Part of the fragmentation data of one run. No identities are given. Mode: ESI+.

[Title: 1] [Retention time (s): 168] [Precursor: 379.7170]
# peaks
217.135(100)
245.131(47)
120.081(40)
143.114(32)
227.104(30)
229.120(29)
199.112(26)
171.117(22)
169.101(21)
197.128(20)
268.166(20)
84.047(18)
70.064(15)
183.114(13)

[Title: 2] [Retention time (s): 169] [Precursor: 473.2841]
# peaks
229.152(100)
217.133(36)
245.130(23)
120.081(19)
72.082(13)
230.158(11)
251.090(10)
327.935(10)
234.154(9)
218.112(9)
215.136(8)
296.176(7)
339.180(7)
462.198(7)

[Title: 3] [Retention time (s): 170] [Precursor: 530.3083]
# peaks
229.157(100)
155.082(29)
127.087(20)
230.160(8)
284.143(7)
120.082(5)
302.151(5)
70.065(3)
217.135(3)
156.084(2)
274.156(2)
183.149(2)
376.218(2)
285.144(2)

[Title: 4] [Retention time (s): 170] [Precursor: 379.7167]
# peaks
217.134(100)
171.115(30)
118.090(29)
229.123(27)
245.126(24)
227.098(23)
268.170(21)
199.106(19)
344.187(17)
120.080(17)
218.133(12)
212.108(11)
155.049(11)
72.082(10)

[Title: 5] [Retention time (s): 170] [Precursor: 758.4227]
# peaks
344.183(100)
227.103(25)
217.136(25)
199.108(18)
245.129(17)
345.188(16)
588.307(16)
229.148(9)
268.165(7)
589.305(7)
471.225(6)
491.249(5)
346.189(5)
218.140(4)

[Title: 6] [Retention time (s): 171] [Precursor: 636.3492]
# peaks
233.132(100)
261.130(95)
376.186(33)
234.134(28)
282.101(17)
358.208(15)
70.067(14)
116.073(12)
262.140(12)
244.128(11)
489.743(10)
279.139(10)
543.261(9)
202.119(9)

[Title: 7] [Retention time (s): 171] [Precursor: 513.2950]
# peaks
245.119(100)
217.135(35)
171.153(28)
455.266(28)
209.090(22)
427.270(22)
155.081(21)
227.107(20)
181.096(19)
120.082(19)
214.146(18)
86.097(17)
167.120(15)
199.144(15)

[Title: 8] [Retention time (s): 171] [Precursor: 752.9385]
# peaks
215.139(100)
229.153(35)
340.163(24)
226.114(23)
275.154(21)
326.203(16)
495.246(16)
211.136(15)
539.293(15)
263.126(15)
489.244(15)
344.183(14)
635.348(14)
245.126(13)

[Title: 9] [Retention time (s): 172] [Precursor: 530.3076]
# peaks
229.156(100)
155.082(28)
127.088(23)
230.158(8)
284.137(7)
70.066(4)
302.150(4)
120.082(3)
217.134(3)
183.148(3)
274.155(3)
245.128(2)
128.092(2)
399.201(2)

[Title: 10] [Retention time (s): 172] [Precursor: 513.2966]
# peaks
245.116(100)
171.148(38)
342.185(34)
455.265(23)
217.134(20)
472.298(14)
120.084(14)
358.216(12)
70.065(12)
427.269(12)
456.268(12)
246.127(11)
199.144(10)
343.185(10)

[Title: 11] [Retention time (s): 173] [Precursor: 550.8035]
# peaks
230.114(100)
337.219(47)
183.150(42)
365.221(31)
439.183(30)
136.075(21)
217.134(20)
235.145(18)
263.140(18)
399.201(16)
338.225(16)
252.136(15)
231.118(14)
245.130(13)

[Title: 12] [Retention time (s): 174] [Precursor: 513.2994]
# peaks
245.119(100)
342.184(33)
217.135(32)
455.267(27)
171.150(22)
120.082(21)
195.113(17)
358.213(15)
427.271(15)
70.066(12)
472.291(10)
343.182(9)
246.122(9)
167.120(8)

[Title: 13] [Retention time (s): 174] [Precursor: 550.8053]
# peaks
230.115(100)
217.132(34)
337.226(32)
183.150(32)
235.142(25)
365.222(21)
136.077(16)
155.083(14)
213.089(14)
252.135(12)
70.067(10)
263.142(9)
240.168(9)
245.133(9)

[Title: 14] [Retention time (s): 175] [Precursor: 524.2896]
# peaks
376.682(100)
508.237(31)
245.123(28)
182.115(24)
480.249(21)
217.134(20)
171.148(20)
377.189(20)
72.081(16)
395.152(15)
425.706(11)
456.236(11)
199.142(11)
379.196(10)

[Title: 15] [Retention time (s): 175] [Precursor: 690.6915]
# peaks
229.155(100)
217.088(52)
212.099(44)
429.209(28)
230.159(26)
171.077(21)
428.210(21)
235.115(21)
363.189(20)
331.157(18)
348.208(17)
472.199(16)
167.081(16)
183.150(16)

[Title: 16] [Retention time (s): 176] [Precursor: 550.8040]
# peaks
230.114(100)
337.223(44)
155.080(37)
217.132(32)
235.144(24)
136.076(23)
365.219(23)
245.126(20)
183.147(20)
213.089(17)
252.136(15)
263.140(11)
70.068(11)
231.113(7)

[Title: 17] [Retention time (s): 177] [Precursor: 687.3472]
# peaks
229.156(100)
167.081(14)
428.214(14)
217.088(14)
534.219(12)
183.151(11)
331.165(10)
288.122(10)
212.111(9)
185.094(9)
230.164(7)
440.252(7)
535.236(7)
325.170(6)

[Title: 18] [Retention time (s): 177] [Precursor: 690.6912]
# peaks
229.155(100)
217.079(78)
428.212(47)
534.223(47)
397.169(33)
234.104(33)
314.147(27)
230.162(26)
331.161(26)
304.164(25)
343.183(24)
288.121(24)
296.162(24)
213.118(23)

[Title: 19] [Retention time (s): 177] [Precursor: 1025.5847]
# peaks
583.325(100)
342.181(54)
827.433(47)
455.265(45)
781.465(42)
486.270(41)
373.175(37)
653.403(34)
828.424(32)
427.269(28)
245.115(22)
456.267(21)
472.289(20)
555.318(19)

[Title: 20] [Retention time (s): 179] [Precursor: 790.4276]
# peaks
383.232(100)
229.153(42)
384.232(38)
217.136(17)
286.174(16)
530.292(16)
233.131(16)
245.131(13)
409.188(12)
790.416(12)
562.278(12)
136.079(10)
261.111(10)
326.214(9)

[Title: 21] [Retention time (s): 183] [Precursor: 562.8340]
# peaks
171.149(100)
227.102(96)
245.126(86)
199.111(79)
342.177(71)
344.185(71)
472.288(65)
427.271(59)
217.132(59)
229.122(57)
455.267(55)
358.211(53)
195.115(53)
120.081(50)

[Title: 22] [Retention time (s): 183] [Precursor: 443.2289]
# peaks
229.157(100)
136.074(58)
217.136(35)
399.203(31)
245.129(28)
155.087(21)
127.087(18)
263.138(18)
181.101(14)
218.134(12)
139.092(12)
336.929(12)
175.104(11)
360.185(11)

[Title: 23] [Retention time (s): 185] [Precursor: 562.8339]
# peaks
342.182(100)
245.127(95)
455.263(95)
171.149(75)
344.185(71)
199.117(69)
227.103(59)
217.135(56)
427.271(53)
195.114(50)
472.288(44)
292.169(34)
555.326(32)
120.083(30)

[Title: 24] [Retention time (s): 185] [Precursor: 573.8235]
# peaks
426.221(100)
474.743(95)
171.148(79)
425.201(37)
475.245(32)
245.124(32)
426.723(31)
480.256(27)
199.142(25)
227.105(17)
427.225(16)
217.139(15)
455.264(14)
466.249(14)

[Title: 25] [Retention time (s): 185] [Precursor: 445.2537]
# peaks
136.076(100)
286.174(50)
217.134(49)
229.151(40)
235.144(33)
245.129(30)
302.144(26)
230.159(22)
254.149(20)
371.211(17)
70.067(17)
218.136(16)
309.042(15)
155.078(14)

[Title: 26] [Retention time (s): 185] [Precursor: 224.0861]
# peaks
179.061(100)
207.056(27)
180.063(15)
153.046(6)
178.049(6)
208.062(6)
91.052(5)
182.070(4)
196.084(4)
181.078(4)
184.081(4)
187.086(3)
155.192(3)
171.058(3)

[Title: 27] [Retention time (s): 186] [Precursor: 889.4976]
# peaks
383.228(100)
229.155(52)
627.353(23)
384.233(23)
263.140(15)
286.172(11)
217.136(10)
628.352(9)
399.211(9)
136.076(9)
230.155(9)
245.128(8)
360.191(7)
155.079(6)

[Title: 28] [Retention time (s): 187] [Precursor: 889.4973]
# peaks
383.229(100)
229.156(35)
627.348(23)
384.232(19)
628.353(18)
360.190(16)
245.130(16)
286.178(15)
263.142(14)
217.131(14)
235.148(11)
399.206(9)
385.238(6)
530.313(5)

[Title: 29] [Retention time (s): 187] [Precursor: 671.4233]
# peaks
473.277(100)
474.279(27)
217.133(25)
229.157(13)
197.133(12)
342.191(10)
245.111(9)
263.142(8)
464.240(8)
298.179(8)
136.079(8)
360.190(8)
186.127(7)
376.216(7)

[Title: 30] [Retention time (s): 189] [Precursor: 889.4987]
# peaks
383.227(100)
229.155(43)
627.348(30)
286.175(27)
384.233(25)
360.187(17)
217.135(14)
245.129(12)
230.156(11)
155.081(10)
400.206(9)
263.146(8)
399.196(8)
235.147(7)

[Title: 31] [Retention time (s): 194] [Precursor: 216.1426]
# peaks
216.142(100)
159.065(93)
160.073(27)
131.070(13)
172.081(12)
158.992(6)

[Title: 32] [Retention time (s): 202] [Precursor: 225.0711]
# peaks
179.061(100)
207.055(30)
180.068(20)
152.055(9)
225.074(8)
153.042(7)
197.058(6)
125.040(5)
208.056(5)

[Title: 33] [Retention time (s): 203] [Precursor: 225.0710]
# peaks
179.060(100)
207.058(43)
152.047(18)
208.052(10)
225.067(10)
197.070(10)
180.075(8)
169.083(8)
209.049(6)
172.064(6)
153.062(5)
162.079(5)
198.072(4)

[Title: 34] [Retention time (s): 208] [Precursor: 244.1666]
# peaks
244.167(100)
159.070(60)
175.062(20)
172.081(19)
184.076(15)
185.081(13)
210.089(9)
147.066(9)
129.078(9)
146.063(9)
160.065(8)
173.077(8)
187.086(8)
95.067(8)

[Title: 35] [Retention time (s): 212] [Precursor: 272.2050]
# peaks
159.069(100)
270.190(46)
172.077(31)
185.082(30)
184.074(20)
162.063(19)
176.083(16)
144.090(15)
146.063(15)
228.164(15)
189.070(13)
149.129(12)
158.063(12)
264.142(12)

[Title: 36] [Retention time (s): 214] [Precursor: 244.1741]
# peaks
244.171(100)
159.069(26)
172.082(13)
193.239(7)
98.061(6)
188.067(5)
126.076(5)
115.049(4)
107.050(4)
83.073(4)
168.074(4)
184.076(4)
186.058(4)
198.087(4)

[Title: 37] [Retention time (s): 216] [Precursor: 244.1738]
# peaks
159.068(100)
172.080(33)
175.061(27)
184.075(14)
160.072(11)
186.091(11)
173.078(9)
242.158(9)
162.055(8)
185.081(7)
158.059(7)
104.045(7)
118.070(7)
168.070(6)

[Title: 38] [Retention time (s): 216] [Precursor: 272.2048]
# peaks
272.201(100)
184.074(53)
270.189(29)
185.082(27)
186.087(25)
172.073(22)
188.069(16)
198.089(13)
159.080(13)
175.065(12)
203.090(11)
162.055(9)
158.056(8)
246.185(8)

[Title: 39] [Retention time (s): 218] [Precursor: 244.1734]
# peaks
244.170(100)
159.067(54)
172.077(13)
242.159(10)
160.072(8)
130.065(7)
185.080(4)
168.074(3)
187.051(3)
145.048(3)
129.071(3)
214.090(3)
107.076(2)
146.063(2)

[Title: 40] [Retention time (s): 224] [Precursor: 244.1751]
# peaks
244.171(100)
159.069(50)
172.074(12)
242.149(8)
160.075(7)
198.088(7)
184.078(6)
158.063(5)
130.067(5)
120.045(4)
168.082(4)
131.074(4)
176.071(3)
186.087(3)

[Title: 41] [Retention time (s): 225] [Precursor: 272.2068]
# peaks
272.203(100)
159.068(38)
270.181(35)
184.079(32)
172.077(23)
185.079(18)
173.084(9)
168.082(9)
245.155(9)
175.061(9)
183.070(8)
198.093(7)
160.070(7)
177.075(6)

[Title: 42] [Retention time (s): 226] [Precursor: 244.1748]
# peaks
159.068(100)
172.078(36)
160.073(16)
242.154(10)
146.061(5)
184.072(5)
186.053(5)
147.066(4)
174.091(4)
173.080(4)
161.083(3)
198.088(3)
101.948(3)
154.074(3)

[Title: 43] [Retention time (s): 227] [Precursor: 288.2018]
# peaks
270.186(100)
159.067(76)
286.181(34)
198.090(33)
271.189(27)
172.072(22)
186.088(20)
185.080(18)
184.078(17)
175.063(12)
188.069(8)
176.067(8)
187.063(8)
158.063(7)

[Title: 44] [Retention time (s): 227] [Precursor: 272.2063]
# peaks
270.185(100)
159.068(86)
184.078(47)
185.083(36)
172.077(29)
198.091(17)
174.079(14)
199.095(12)
144.090(11)
175.058(10)
160.069(8)
167.067(8)
242.156(8)
147.120(7)

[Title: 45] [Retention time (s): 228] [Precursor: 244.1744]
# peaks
159.068(100)
172.075(40)
175.065(20)
185.082(17)
242.156(11)
173.077(10)
184.078(9)
168.082(9)
186.084(8)
160.068(7)
161.075(6)
158.063(6)
103.052(6)
200.121(5)

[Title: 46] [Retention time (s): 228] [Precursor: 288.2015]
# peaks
270.186(100)
198.090(54)
159.068(53)
172.075(37)
286.180(36)
184.075(27)
160.073(24)
271.190(20)
175.061(17)
186.087(11)
183.065(10)
158.053(9)
199.101(8)
185.082(8)

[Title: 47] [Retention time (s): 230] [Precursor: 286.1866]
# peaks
159.066(100)
184.076(91)
198.091(70)
185.082(66)
270.187(63)
186.088(61)
172.075(45)
183.063(34)
160.073(33)
173.086(25)
199.099(25)
162.060(25)
188.076(24)
158.065(21)

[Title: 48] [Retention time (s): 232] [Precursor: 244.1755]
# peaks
159.069(100)
172.076(25)
160.072(19)
184.077(16)
242.156(13)
185.081(10)
173.084(10)
168.082(6)
186.092(5)
175.066(4)
174.091(3)
158.059(3)
130.067(3)
200.112(2)

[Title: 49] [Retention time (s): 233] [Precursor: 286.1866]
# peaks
159.071(100)
198.094(73)
186.087(71)
184.076(67)
162.053(63)
172.078(58)
185.084(51)
226.120(43)
175.061(39)
158.061(37)
170.096(33)
199.095(32)
183.072(29)
147.071(29)

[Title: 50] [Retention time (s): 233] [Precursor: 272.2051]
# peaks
272.202(100)
159.066(53)
270.188(46)
184.073(33)
172.075(24)
185.081(13)
160.073(10)
198.094(8)
175.066(7)
173.083(5)
146.063(4)
202.101(4)
214.118(4)
156.082(4)

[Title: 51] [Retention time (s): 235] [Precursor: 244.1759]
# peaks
159.068(100)
172.075(32)
160.071(12)
173.079(7)
130.065(4)
158.059(3)
186.056(3)
146.057(2)
202.091(1)
184.078(1)
174.086(1)
242.154(1)
177.040(1)

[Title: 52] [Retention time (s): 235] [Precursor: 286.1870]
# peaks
198.089(100)
159.067(98)
162.053(85)
184.072(83)
172.073(50)
175.060(42)
146.063(37)
199.097(32)
183.072(30)
147.072(28)
186.081(27)
130.082(23)
176.070(22)
158.060(22)

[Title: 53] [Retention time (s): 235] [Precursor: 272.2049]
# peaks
272.204(100)
159.069(65)
270.187(55)
184.077(50)
172.074(26)
185.081(15)
160.073(14)
186.087(13)
168.082(11)
198.091(8)
173.081(8)
175.061(7)
169.083(5)
187.094(4)

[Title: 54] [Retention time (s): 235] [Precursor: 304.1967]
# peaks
286.182(100)
159.065(37)
175.061(29)
304.192(14)
176.072(13)
198.091(10)
287.194(9)
158.055(8)
288.186(7)
79.056(7)
184.060(7)
202.073(7)
160.082(7)
216.137(7)

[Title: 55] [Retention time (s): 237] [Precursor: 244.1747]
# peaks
159.067(100)
172.076(24)
186.050(12)
158.057(11)
173.075(10)
184.073(10)
185.085(10)
194.907(5)
160.068(5)
187.050(5)
91.057(5)
211.060(5)
130.064(4)
188.080(4)

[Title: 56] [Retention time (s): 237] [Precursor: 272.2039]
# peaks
272.202(100)
270.184(59)
184.074(38)
159.067(29)
172.081(18)
185.082(16)
160.072(12)
186.090(11)
168.082(6)
198.092(6)
158.073(4)
144.078(3)
212.098(3)
175.056(3)

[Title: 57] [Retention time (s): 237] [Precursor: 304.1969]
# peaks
286.180(100)
198.087(28)
159.067(18)
287.185(16)
176.067(16)
199.093(9)
146.064(9)
288.181(7)
212.101(7)
162.054(7)
184.072(5)
172.080(5)
186.055(5)
175.061(5)

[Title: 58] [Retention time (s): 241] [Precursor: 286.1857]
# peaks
159.066(100)
172.073(66)
175.063(59)
198.092(52)
184.074(50)
240.141(34)
162.055(32)
158.060(29)
212.109(28)
186.090(22)
188.067(16)
174.055(15)
160.065(13)
171.070(12)

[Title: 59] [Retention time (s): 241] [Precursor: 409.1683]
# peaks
201.069(100)
350.029(62)
276.158(51)

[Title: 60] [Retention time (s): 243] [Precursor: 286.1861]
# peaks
159.069(100)
184.077(55)
198.093(43)
175.064(42)
162.057(35)
185.079(29)
158.059(27)
199.096(26)
183.067(24)
156.083(23)
172.078(20)
284.200(18)
188.071(16)
146.058(11)

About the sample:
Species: Pseudomonas aeruginosa
Mass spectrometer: microTOF LC
Preparation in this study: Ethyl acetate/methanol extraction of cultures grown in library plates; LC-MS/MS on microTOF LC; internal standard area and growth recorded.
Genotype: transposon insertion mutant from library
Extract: ethyl acetate/methanol
Strain: PA14
Data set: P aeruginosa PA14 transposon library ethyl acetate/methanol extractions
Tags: proteomics
Repository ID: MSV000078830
